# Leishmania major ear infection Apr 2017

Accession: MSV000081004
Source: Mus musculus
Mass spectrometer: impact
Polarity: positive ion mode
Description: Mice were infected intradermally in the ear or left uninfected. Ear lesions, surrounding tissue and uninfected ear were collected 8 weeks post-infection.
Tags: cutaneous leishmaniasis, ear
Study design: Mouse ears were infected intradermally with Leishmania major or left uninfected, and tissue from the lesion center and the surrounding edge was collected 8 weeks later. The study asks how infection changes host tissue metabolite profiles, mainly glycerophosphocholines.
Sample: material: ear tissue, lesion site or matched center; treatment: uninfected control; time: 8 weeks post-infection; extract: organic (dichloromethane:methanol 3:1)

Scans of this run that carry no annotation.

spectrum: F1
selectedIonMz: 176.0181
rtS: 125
masses: [79.0055,84.9673,88.9615,97.0164,102.9760,106.9989,120.9609,125.0082,142.9911,149.0139,152.9563,156.9681,158.9714,170.8794]
heights: [195,999,136,162,176,127,167,134,113,108,113,153,113,108]

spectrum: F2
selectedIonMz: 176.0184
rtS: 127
masses: [79.0058,84.9665,88.9594,97.0122,103.9642,120.9897,125.0085,125.9973,135.9780,138.9536,148.9660,152.9574,156.9665,157.9684]
heights: [223,999,183,592,160,205,197,153,246,253,164,514,663,160]

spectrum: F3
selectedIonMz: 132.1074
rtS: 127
masses: [84.9672,85.9853,86.1019,88.9167,95.9473,102.9738,104.0027,105.0101,105.9982,118.9857,120.9880,124.9800,127.9750,132.1067]
heights: [999,58,165,68,58,135,415,94,71,101,111,62,68,118]

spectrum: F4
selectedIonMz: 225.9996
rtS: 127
masses: [78.9963,84.9643,92.0674,94.0831,118.9457,134.9457,146.9991,156.9246,156.9816,162.9834,174.9893,184.9754,188.9792,200.9511]
heights: [108,213,148,97,87,242,119,202,328,151,999,289,155,155]

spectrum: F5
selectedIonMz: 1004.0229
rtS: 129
masses: [84.0883,84.9665,86.1038,88.1209,102.9715,528.7786,709.3283,750.1382,785.2051,802.1151,816.6351,857.2854,922.0001,943.9918]
heights: [999,209,187,83,81,52,52,111,54,59,57,59,59,126]

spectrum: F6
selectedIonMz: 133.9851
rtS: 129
masses: [86.9623,92.9386,97.0024,97.9667,98.9647,104.0025,105.0389,106.9709,115.0107,115.9741,116.9374,116.9800,124.9787,133.9832]
heights: [66,66,188,113,85,197,94,134,172,183,226,148,386,999]

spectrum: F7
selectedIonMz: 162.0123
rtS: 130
masses: [78.9906,84.9674,97.0164,104.0028,113.0094,124.9807,132.0114,133.9865,138.1268,139.9878,140.1208,140.9803,142.9909,152.9563]
heights: [200,204,132,140,145,280,157,366,157,145,128,132,999,170]

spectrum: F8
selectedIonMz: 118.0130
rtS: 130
masses: [76.9878,78.9911,85.9898,90.9555,94.9993,95.1085,95.9560,97.0037,104.0028,104.0392,104.0781,105.0045,108.9645,113.0098]
heights: [55,67,30,39,138,41,51,55,999,35,35,41,59,242]

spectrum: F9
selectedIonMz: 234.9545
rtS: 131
masses: [116.0134,182.9817,185.9301,186.9408,194.9595,198.9378,201.9219,203.9430,209.9701,213.9292,216.9385,217.9399,218.2327,234.9583]
heights: [149,149,158,171,149,294,193,355,193,412,285,184,153,999]

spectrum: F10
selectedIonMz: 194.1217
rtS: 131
masses: [84.9668,95.0581,95.0984,100.0240,102.9658,105.0515,107.0554,108.0592,118.9627,130.0521,135.0500,170.9730,191.0404,194.1220]
heights: [41,41,44,52,40,67,775,149,47,47,999,58,58,187]

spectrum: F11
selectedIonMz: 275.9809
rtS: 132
masses: [86.1052,103.0618,110.0787,169.9374,176.9436,186.9431,198.9382,213.9337,216.9422,234.9549,235.9540,236.9426,248.9402,252.9659]
heights: [64,76,346,58,64,90,99,81,114,999,176,58,106,269]

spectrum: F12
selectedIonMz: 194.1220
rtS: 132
masses: [74.9391,79.0647,84.9674,104.0052,105.0493,105.0778,107.0560,108.0552,123.0970,135.0501,136.0563,150.1005,174.9907,194.1219]
heights: [34,33,155,46,84,53,879,77,34,999,66,36,39,357]

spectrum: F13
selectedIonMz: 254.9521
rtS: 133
masses: [141.1078,168.9325,169.9367,170.9713,186.9493,198.9222,198.9393,203.9373,204.9542,216.9396,234.9527,235.9576,236.9510,252.9620]
heights: [163,177,654,177,201,191,173,210,229,229,999,378,476,360]

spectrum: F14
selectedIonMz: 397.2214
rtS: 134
masses: [84.0509,84.0877,85.0359,86.1036,102.0601,110.0772,112.0927,113.0748,129.1080,130.0949,132.0467,140.1203,187.0756,337.1554]
heights: [576,999,68,672,101,336,89,92,386,100,63,65,64,74]

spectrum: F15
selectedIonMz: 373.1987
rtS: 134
masses: [83.0662,84.0539,84.0882,85.0364,86.1032,87.1064,101.0775,110.0781,120.0860,136.0794,167.0946,175.1219,245.0819,354.8839]
heights: [177,617,876,228,661,188,201,999,409,218,228,252,177,317]

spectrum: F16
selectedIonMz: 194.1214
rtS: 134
masses: [74.9398,84.0543,87.0522,100.9990,107.0549,110.0682,129.0403,133.0169,135.0493,136.0566,138.9482,151.0999,166.9611,194.1219]
heights: [62,56,52,113,528,54,85,62,999,95,56,64,54,244]

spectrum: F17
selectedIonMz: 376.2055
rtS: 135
masses: [83.0681,84.0515,84.0886,86.1034,98.0664,103.0603,110.0770,120.0861,121.0889,129.1107,130.0927,136.0825,144.0847,187.1125]
heights: [234,356,999,456,135,147,949,962,145,185,205,137,194,140]

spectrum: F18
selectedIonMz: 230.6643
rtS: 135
masses: [84.0501,84.0877,86.1031,110.0751,112.0929,116.0778,129.1068,130.0723,130.1092,144.1134,175.1298,176.0678,229.1230,229.1580]
heights: [224,999,556,170,158,147,413,193,189,158,143,135,143,162]

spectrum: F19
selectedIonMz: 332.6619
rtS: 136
masses: [83.0672,84.0521,84.0887,86.1034,91.0621,93.0519,95.0676,110.0782,119.0557,120.0872,135.0736,136.0809,156.0824,253.1358]
heights: [86,133,174,247,311,98,107,999,168,371,165,548,373,139]

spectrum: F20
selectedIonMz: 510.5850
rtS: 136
masses: [84.0513,84.0878,86.1039,91.0613,102.0605,110.0783,113.0777,119.0578,120.0883,129.1088,136.0806,173.0983,417.2485,488.2828]
heights: [450,391,753,145,183,999,92,92,104,320,220,84,85,102]

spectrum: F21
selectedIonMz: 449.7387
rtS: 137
masses: [84.0865,86.1027,88.0477,91.0606,95.0646,103.0612,104.0666,110.0767,120.0866,121.0914,129.1093,130.0935,136.0798,446.2602]
heights: [208,307,66,102,74,165,72,203,999,102,75,76,98,78]

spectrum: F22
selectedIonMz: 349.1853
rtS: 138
masses: [81.0533,84.0526,84.0881,85.0478,86.1034,91.0592,95.0669,110.0773,120.0871,129.1064,151.0739,202.1086,229.1056,349.1851]
heights: [91,176,233,91,243,127,117,455,301,237,119,95,97,999]

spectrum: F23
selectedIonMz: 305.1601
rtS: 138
masses: [84.0700,84.0880,86.1039,110.0773,120.0860,151.0213,170.0664,190.1086,199.0602,217.0570,261.9224,263.9087,286.9258,305.1618]
heights: [218,446,822,251,437,246,321,186,177,214,297,957,190,999]

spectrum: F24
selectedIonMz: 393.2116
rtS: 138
masses: [83.0681,84.0519,84.0886,86.1034,88.0475,91.0622,93.0508,103.0609,104.0578,110.0776,120.0861,129.1081,166.0638,393.2122]
heights: [84,172,501,426,95,157,96,151,73,434,258,77,77,999]

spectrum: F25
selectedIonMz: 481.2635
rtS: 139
masses: [84.0508,84.0884,86.1037,91.0613,102.0617,110.0795,112.0927,120.0857,129.1083,130.0695,136.0793,159.0960,185.0254,481.2632]
heights: [48,185,238,34,40,114,48,137,35,38,35,45,29,999]

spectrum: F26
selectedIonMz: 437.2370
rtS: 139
masses: [84.0512,84.0896,86.1032,110.0779,112.0963,120.0862,129.1106,132.0884,147.0462,178.1440,219.0920,233.0452,253.0991,437.2386]
heights: [44,203,242,204,67,84,43,53,46,51,42,46,44,999]

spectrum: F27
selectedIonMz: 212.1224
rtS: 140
masses: [76.0435,83.0555,84.9676,91.0594,92.0579,94.0721,98.0378,102.9765,105.0505,119.0663,133.9857,142.9928,170.9670,196.1021]
heights: [112,112,999,183,183,391,115,250,160,496,189,391,259,166]

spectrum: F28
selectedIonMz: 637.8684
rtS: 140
masses: [83.0695,84.0520,84.0888,86.1034,102.0606,110.0770,120.0865,127.0949,129.1081,130.0683,136.0808,159.0975,169.1372,199.1877]
heights: [73,165,244,999,134,318,326,73,190,83,197,167,74,69]

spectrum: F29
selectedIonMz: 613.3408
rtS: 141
masses: [84.0511,84.0876,85.0890,86.1040,87.0631,110.0783,120.0840,129.1084,173.1375,177.0895,201.1310,217.1538,228.1385,613.3378]
heights: [75,188,65,416,72,105,175,221,110,63,89,90,81,999]

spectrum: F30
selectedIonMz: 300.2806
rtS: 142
masses: [81.0783,83.0954,111.0728,123.1212,134.0789,139.0777,140.1491,179.1105,209.1531,210.1578,235.1686,261.1877,275.2008,300.2811]
heights: [242,274,214,304,498,460,740,224,999,209,732,267,267,851]

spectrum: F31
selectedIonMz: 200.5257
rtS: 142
masses: [81.0779,83.0556,99.0233,106.9961,115.0292,123.0860,123.1237,139.0788,140.1444,140.9650,158.9720,176.9859,193.1277,194.9958]
heights: [384,180,197,177,241,254,187,261,180,271,184,999,284,184]

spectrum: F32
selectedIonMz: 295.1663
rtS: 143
masses: [83.0571,93.0512,93.0766,106.0543,120.0861,121.0454,122.0462,123.0530,137.0532,139.0559,175.0042,184.9556,209.0503,295.1632]
heights: [150,156,144,194,306,971,150,125,172,999,131,150,172,293]

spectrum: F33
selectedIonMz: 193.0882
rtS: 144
masses: [85.0221,91.0603,93.0234,105.0768,107.0564,107.0831,108.0884,124.0526,134.0072,134.0691,135.0499,149.0912,150.0973,175.0340]
heights: [162,455,141,241,586,235,486,167,209,612,256,282,999,173]

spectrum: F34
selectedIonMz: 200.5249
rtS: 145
masses: [79.0250,90.9532,102.9730,107.0916,116.9799,125.0078,134.0793,135.0037,144.0951,158.9720,168.9884,173.9978,176.9834,194.9946]
heights: [173,288,178,240,163,207,230,264,163,365,183,250,999,183]

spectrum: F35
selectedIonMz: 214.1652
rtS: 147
masses: [75.0333,79.0285,81.0243,84.9671,85.9664,95.0236,95.0931,102.9773,103.0121,145.0425,156.0154,158.0806,163.1227,204.9549]
heights: [144,590,99,999,93,121,138,164,107,102,93,99,93,96]

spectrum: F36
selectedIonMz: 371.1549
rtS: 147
masses: [105.0619,133.0937,134.0987,137.0552,164.1126,165.0845,216.9806,371.1555]
heights: [67,999,55,32,161,230,31,67]

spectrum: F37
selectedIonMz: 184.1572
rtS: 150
masses: [79.0292,85.0721,91.0122,97.9756,115.9889,128.9666,139.9928,142.9887,145.0198,156.1441,157.1444,174.9812,174.9932,184.1583]
heights: [114,551,102,114,145,109,107,93,90,999,192,95,95,114]

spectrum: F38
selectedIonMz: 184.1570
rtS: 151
masses: [84.0896,85.0729,88.0250,99.0607,102.0984,106.0346,110.0853,116.9784,133.9849,137.1035,143.0064,156.1443,157.0239,157.1559]
heights: [124,334,104,74,104,74,74,117,82,70,72,999,106,76]

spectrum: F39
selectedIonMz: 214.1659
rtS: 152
masses: [79.0279,79.0608,84.9669,93.0438,95.0245,107.0914,108.0517,120.9888,136.9691,137.1034,156.0129,157.0926,161.1185,175.0343]
heights: [754,195,999,191,339,148,137,216,144,123,126,137,141,159]

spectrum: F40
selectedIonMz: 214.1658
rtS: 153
masses: [77.0118,79.0284,80.0304,84.9674,89.0507,92.0543,95.0241,97.0730,102.9768,103.0627,117.0826,125.0359,155.1301,191.1506]
heights: [140,999,137,656,236,166,180,250,166,153,163,170,153,226]

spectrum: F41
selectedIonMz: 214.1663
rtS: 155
masses: [75.0345,77.0134,77.0491,79.0289,84.9669,93.0435,95.0232,97.0404,99.0738,115.0154,117.0819,157.0210,173.1423,191.1474]
heights: [169,205,130,999,340,76,100,90,79,70,116,82,77,73]

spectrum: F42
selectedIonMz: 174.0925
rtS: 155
masses: [86.0100,95.0157,99.0099,102.0249,104.0193,110.9834,115.0557,122.0259,124.0507,149.0184,151.0783,160.0793,168.9888,169.0418]
heights: [885,999,331,157,153,153,166,454,148,244,310,144,175,205]

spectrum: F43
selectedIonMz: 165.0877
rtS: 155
masses: [77.0067,84.9675,87.0108,94.0191,95.0184,97.9737,105.0196,115.0207,118.9758,124.0842,130.0487,150.9749,151.0764,163.0318]
heights: [109,999,139,106,663,77,118,112,88,100,85,91,94,85]

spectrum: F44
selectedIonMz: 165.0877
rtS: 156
masses: [84.9664,86.0112,87.0011,95.0168,102.9761,103.0155,103.0334,105.0260,114.0054,120.9887,124.0989,131.0577,134.9805,142.9905]
heights: [999,400,70,899,156,66,82,66,70,88,64,70,66,82]

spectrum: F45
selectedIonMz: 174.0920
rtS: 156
masses: [75.9981,86.0113,92.9120,95.0150,102.0246,104.0187,107.9793,120.9661,122.0260,123.0440,130.0561,137.0412,142.0695,151.0801]
heights: [151,545,202,999,172,272,161,192,242,156,166,182,212,464]

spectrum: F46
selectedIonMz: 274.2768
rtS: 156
masses: [79.0615,81.0770,82.0732,83.0935,88.0831,93.0775,95.0933,105.0763,224.2384,225.2444,236.2403,254.2507,255.2516,274.2783]
heights: [255,368,762,231,362,308,240,213,341,534,279,614,999,539]

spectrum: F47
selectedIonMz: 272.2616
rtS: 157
masses: [79.0619,81.0772,82.0728,83.0939,91.0627,93.0768,96.0887,105.0517,108.0886,224.2419,236.2417,237.2407,254.2506,255.2562]
heights: [279,265,232,132,77,116,95,74,91,326,188,74,999,171]

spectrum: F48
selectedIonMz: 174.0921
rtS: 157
masses: [79.0291,82.0728,86.0108,91.0321,95.0154,104.0217,122.0266,124.0649,125.0711,131.0885,132.0029,134.0835,134.9837,150.9768]
heights: [421,176,380,105,999,176,187,193,105,105,99,138,187,162]

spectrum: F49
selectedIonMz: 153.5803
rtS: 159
masses: [84.0856,84.9630,85.0281,86.0116,95.0156,100.9842,110.0359,115.0701,118.9785,123.0409,127.0560,129.9928,143.0068,151.0736]
heights: [77,82,115,189,999,77,85,91,103,91,85,85,121,88]

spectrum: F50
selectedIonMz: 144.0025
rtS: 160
masses: [77.0061,84.9678,86.0110,95.0156,100.1193,102.9743,110.0439,110.9815,116.9738,121.9702,122.0249,123.0502,124.0286,132.9702]
heights: [127,806,232,999,79,333,184,79,180,79,184,193,118,101]

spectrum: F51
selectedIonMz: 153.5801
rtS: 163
masses: [77.0042,79.0298,82.0040,84.0879,86.0113,91.0637,95.0153,96.0867,103.0113,114.9933,116.9773,134.9807,142.0687,150.9709]
heights: [109,94,101,113,94,94,999,94,139,90,98,124,86,120]

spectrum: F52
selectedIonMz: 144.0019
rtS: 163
masses: [77.0052,84.9667,86.0112,92.9567,95.0011,95.0158,96.0133,99.0100,102.0230,116.9775,117.9733,121.9740,124.0295,132.9721]
heights: [148,790,279,175,192,999,157,179,244,166,148,240,161,345]

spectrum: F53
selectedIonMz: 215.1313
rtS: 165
masses: [75.0318,77.0313,77.0492,79.0289,81.0036,95.0800,115.0306,117.0787,123.0848,136.9417,155.1328,168.9901,186.9975,209.1621]
heights: [193,189,407,999,161,130,133,179,172,137,144,151,130,151]

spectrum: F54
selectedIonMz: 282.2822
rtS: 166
masses: [79.0626,80.0603,81.0768,82.0716,83.0919,84.9700,93.0776,95.0898,105.0488,110.1020,252.2654,264.2679,265.2842,282.2820]
heights: [142,72,354,92,64,72,115,70,68,66,94,196,64,999]

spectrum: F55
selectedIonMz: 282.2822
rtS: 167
masses: [79.0611,81.0729,82.0729,83.0941,84.9658,151.0148,154.9473,178.1631,178.9701,235.0026,252.2720,254.2851,264.2712,282.2814]
heights: [248,171,365,295,180,115,165,124,130,156,360,245,262,999]

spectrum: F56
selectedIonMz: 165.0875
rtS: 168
masses: [82.0729,84.9670,85.9689,94.0089,95.0137,102.9746,104.0090,105.9541,107.0671,114.0517,129.0672,131.9818,142.9901,163.0352]
heights: [90,999,66,78,90,139,66,71,134,66,71,64,71,76]

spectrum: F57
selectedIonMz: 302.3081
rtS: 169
masses: [79.0617,81.0774,82.0733,91.0611,95.0919,97.1070,254.2882,255.2893,266.2852,282.2818,283.2838,284.2980,285.2990,302.3090]
heights: [325,983,154,999,394,135,641,142,158,612,296,939,398,515]

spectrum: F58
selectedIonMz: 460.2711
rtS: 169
masses: [79.0607,83.0557,85.0366,91.0617,104.0684,105.0762,107.0915,117.0744,119.0670,119.0918,120.0940,135.0863,136.0880,281.1451]
heights: [38,38,43,76,42,59,461,41,97,999,132,270,49,35]

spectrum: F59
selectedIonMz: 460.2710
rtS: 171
masses: [79.0617,81.0411,83.0564,85.0359,91.0616,105.0775,107.0922,119.0914,120.0938,133.0697,135.0870,281.1465,415.2119,460.2679]
heights: [53,39,101,101,150,80,360,999,68,35,217,52,96,61]

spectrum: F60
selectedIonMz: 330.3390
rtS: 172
masses: [84.9657,86.1034,88.0829,98.9919,102.0982,106.0910,149.9424,171.9489,172.9584,219.8831,260.9384,268.3050,312.3277,330.3385]
heights: [30,17,155,14,34,98,14,18,15,26,15,22,118,999]

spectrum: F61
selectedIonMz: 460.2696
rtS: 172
masses: [77.0458,83.0563,85.0317,91.0625,105.0754,107.0916,108.0915,119.0696,119.0914,120.0953,133.0691,135.0870,136.9379,190.9675]
heights: [44,57,42,125,98,473,45,51,999,116,85,234,56,51]

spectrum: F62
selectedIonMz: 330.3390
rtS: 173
masses: [78.9290,79.0622,86.1042,88.0482,88.0837,106.0930,144.0897,181.9743,202.9780,218.9740,286.3200,310.3119,312.3297,330.3404]
heights: [42,49,90,42,232,49,53,49,60,42,90,89,130,999]

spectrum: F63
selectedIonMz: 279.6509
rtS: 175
masses: [81.0771,86.1038,104.1135,112.9968,118.9276,125.0042,136.9371,154.9464,172.9569,180.9633,184.0778,190.9676,198.9726,216.9796]
heights: [258,660,999,271,272,460,867,645,867,216,782,900,313,232]

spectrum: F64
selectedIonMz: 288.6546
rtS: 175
masses: [79.0634,86.1038,98.9889,104.1129,105.0784,118.9270,125.0055,136.9371,154.9451,172.9582,184.0773,190.9686,240.1027,269.2693]
heights: [265,999,292,532,243,292,710,604,342,454,579,566,292,292]

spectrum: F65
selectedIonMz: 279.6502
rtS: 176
masses: [86.1029,104.1139,112.9964,118.9272,125.0052,136.9367,154.9467,172.9562,180.9615,184.0776,190.9682,198.9739,210.9710,216.9831]
heights: [600,999,382,344,316,707,934,762,371,781,633,443,245,362]

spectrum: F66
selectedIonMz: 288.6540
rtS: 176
masses: [81.0768,86.1041,104.1121,118.9264,119.9777,125.0045,136.9346,154.9447,172.9559,184.0764,190.9651,216.9780,228.9850,240.1011]
heights: [263,761,447,790,371,752,999,974,996,955,717,292,250,254]

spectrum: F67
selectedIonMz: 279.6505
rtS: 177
masses: [79.0608,81.0779,86.1039,104.1128,112.9979,125.0056,131.0077,136.9368,154.9488,172.9581,184.0772,190.9671,198.9731,216.9784]
heights: [324,296,778,999,284,906,454,738,394,660,773,863,542,442]

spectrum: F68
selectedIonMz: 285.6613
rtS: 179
masses: [86.1044,104.1136,118.9265,125.0061,131.0063,136.9362,149.0170,154.9458,172.9570,184.0791,190.9674,198.9710,216.9824,228.9802]
heights: [360,680,223,318,215,999,211,801,596,609,669,231,379,203]

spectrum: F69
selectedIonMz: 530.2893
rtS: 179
masses: [79.0622,81.0774,86.1044,91.0613,93.0768,95.0924,104.1141,105.0518,105.0761,119.0908,133.1075,157.0544,184.0768,389.2724]
heights: [999,613,551,960,729,515,879,281,786,371,263,361,335,680]

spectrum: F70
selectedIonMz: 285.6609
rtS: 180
masses: [86.1046,104.1129,112.9970,118.9260,125.0059,136.9370,154.9465,167.0262,172.9552,184.0777,190.9677,198.9731,208.9753,228.9787]
heights: [346,651,296,218,253,999,869,173,953,431,878,404,158,169]

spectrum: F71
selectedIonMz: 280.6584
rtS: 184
masses: [86.1038,104.1135,112.9984,118.9268,125.0060,136.9370,154.9467,162.9523,172.9568,180.9625,184.0776,190.9678,210.9714,216.9825]
heights: [423,659,195,335,387,837,999,153,992,177,567,907,185,229]

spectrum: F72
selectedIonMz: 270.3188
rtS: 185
masses: [85.1081,98.9795,118.9272,127.1133,133.0670,136.9395,151.0362,154.9507,172.9595,180.9660,190.9216,190.9658,210.9449,270.3199]
heights: [100,32,60,43,69,112,30,63,59,65,44,76,58,999]

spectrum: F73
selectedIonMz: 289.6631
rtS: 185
masses: [86.1048,104.1144,118.9274,125.0069,131.0089,136.9345,149.0232,154.9444,172.9591,180.9566,184.0796,190.9643,216.9802,277.1584]
heights: [491,471,282,344,319,749,364,328,311,356,999,287,401,266]

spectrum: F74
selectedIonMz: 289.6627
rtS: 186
masses: [86.1041,104.1137,112.9976,125.0078,131.0065,136.9364,149.0153,153.9986,154.9448,157.0008,172.9552,184.0766,190.9673,216.9867]
heights: [558,708,400,479,325,425,304,233,758,300,937,612,999,300]

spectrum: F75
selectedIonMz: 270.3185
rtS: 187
masses: [84.9670,85.1081,104.1154,118.9278,136.9374,140.8994,154.9467,161.9667,172.9571,190.9675,200.9922,210.9358,228.9838,270.3189]
heights: [49,45,36,94,341,24,383,23,314,221,29,25,36,999]

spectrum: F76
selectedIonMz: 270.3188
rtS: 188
masses: [81.0765,85.1076,86.1040,104.1131,118.9289,136.9370,154.9465,161.9736,172.9565,184.0774,190.9678,195.9725,208.9801,270.3190]
heights: [32,111,33,52,136,216,250,40,125,40,210,46,57,999]

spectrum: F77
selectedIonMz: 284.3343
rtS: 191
masses: [74.9456,85.1072,86.1028,104.1137,118.9292,136.9337,154.9443,182.0141,191.2353,202.9449,205.9568,211.9653,220.0211,284.3354]
heights: [98,141,83,83,160,148,240,92,101,83,157,117,89,999]

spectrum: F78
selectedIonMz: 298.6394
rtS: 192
masses: [104.1156,118.9207,131.0112,131.9697,136.9369,140.9943,154.9468,157.0236,172.9570,184.0782,190.9666,192.9621,210.9674,228.9844]
heights: [234,106,67,67,495,66,434,75,999,117,632,96,75,130]

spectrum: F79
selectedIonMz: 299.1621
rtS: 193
masses: [104.1131,112.9970,118.9286,136.9376,138.9412,146.9831,154.9464,172.9562,184.0780,190.9687,198.9725,210.9698,216.9841,228.9808]
heights: [196,110,358,864,95,89,999,969,207,836,110,98,131,170]

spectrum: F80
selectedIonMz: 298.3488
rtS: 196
masses: [91.0603,102.9312,104.1182,118.9224,131.0065,136.9357,154.9387,172.9554,184.0787,190.9645,199.9301,228.9805,233.1200,298.3492]
heights: [156,170,160,279,156,741,238,748,313,496,160,221,163,999]

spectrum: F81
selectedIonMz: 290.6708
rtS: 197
masses: [86.1035,98.9997,104.1140,119.9391,136.9380,140.9252,154.9482,157.0033,162.9361,172.9584,184.0756,190.9671,216.9828,267.0929]
heights: [654,200,759,215,999,305,909,280,220,575,265,774,370,215]

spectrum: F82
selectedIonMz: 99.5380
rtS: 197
masses: [74.9454,82.0243,82.0732,88.0129,97.0169]
heights: [120,66,93,117,999]

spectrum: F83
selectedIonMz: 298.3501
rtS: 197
masses: [86.1030,104.1143,136.9389,149.0529,154.9462,158.9356,172.9589,184.0762,190.9662,208.9685,216.9803,257.8821,274.9980,298.3495]
heights: [225,243,305,164,637,150,451,305,999,177,177,137,164,800]

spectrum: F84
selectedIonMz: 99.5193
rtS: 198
masses: [74.9466,76.9411,85.0029,88.0107,88.0307,89.0099,92.9574,92.9807,94.0068,97.0168,97.0359,98.0160]
heights: [190,48,101,440,138,101,171,60,41,999,130,175]

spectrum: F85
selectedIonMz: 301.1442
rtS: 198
masses: [84.9682,86.1019,104.1133,118.9257,125.0047,136.9377,154.9450,172.9548,184.0779,190.9676,216.9825,266.9531,282.1757,299.3516]
heights: [184,552,782,169,447,555,559,999,347,902,187,157,163,160]

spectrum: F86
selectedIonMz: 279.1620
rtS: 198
masses: [86.1000,121.0356,136.9395,149.0287,150.0284,154.9473,172.9542,174.9094,180.9657,184.0818,190.9649,192.9150,212.9383,228.9836]
heights: [83,313,243,999,72,141,151,85,92,95,130,214,74,86]

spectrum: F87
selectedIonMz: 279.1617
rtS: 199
masses: [102.9319,104.1134,121.0359,136.9394,149.0291,150.0321,154.9481,156.8917,172.9574,184.0794,190.9720,192.9116,198.9669,218.1145]
heights: [84,178,281,334,999,199,202,87,259,106,235,84,75,70]

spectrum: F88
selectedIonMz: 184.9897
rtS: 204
masses: [84.9676,92.9570,98.9673,101.9579,110.1010,116.9777,117.0708,117.9832,119.9605,119.9797,133.9848,135.0012,156.0955,175.9731]
heights: [218,137,128,133,104,999,118,521,147,294,260,118,151,128]

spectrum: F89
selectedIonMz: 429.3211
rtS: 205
masses: [81.0779,86.1054,136.9348,142.9852,154.9444,171.9837,177.9424,180.9698,214.9225,216.9778,270.8782,405.3474,427.3006,429.3211]
heights: [68,174,103,74,162,70,76,90,70,94,78,74,78,999]

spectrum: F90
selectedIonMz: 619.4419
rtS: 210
masses: [83.0553,86.1035,120.0368,125.0031,173.1347,184.0781,190.9700,196.1467,216.9806,270.9948,375.0972,428.3426,617.0462,619.4390]
heights: [42,122,28,66,29,255,48,33,30,30,32,43,35,999]

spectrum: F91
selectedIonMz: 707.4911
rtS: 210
masses: [81.0413,86.1025,97.0705,98.9888,125.0021,184.0772,185.0818,250.9718,267.2956,354.9972,521.3839,522.3744,523.3998,707.4910]
heights: [79,305,113,106,157,714,88,99,88,86,104,88,135,999]
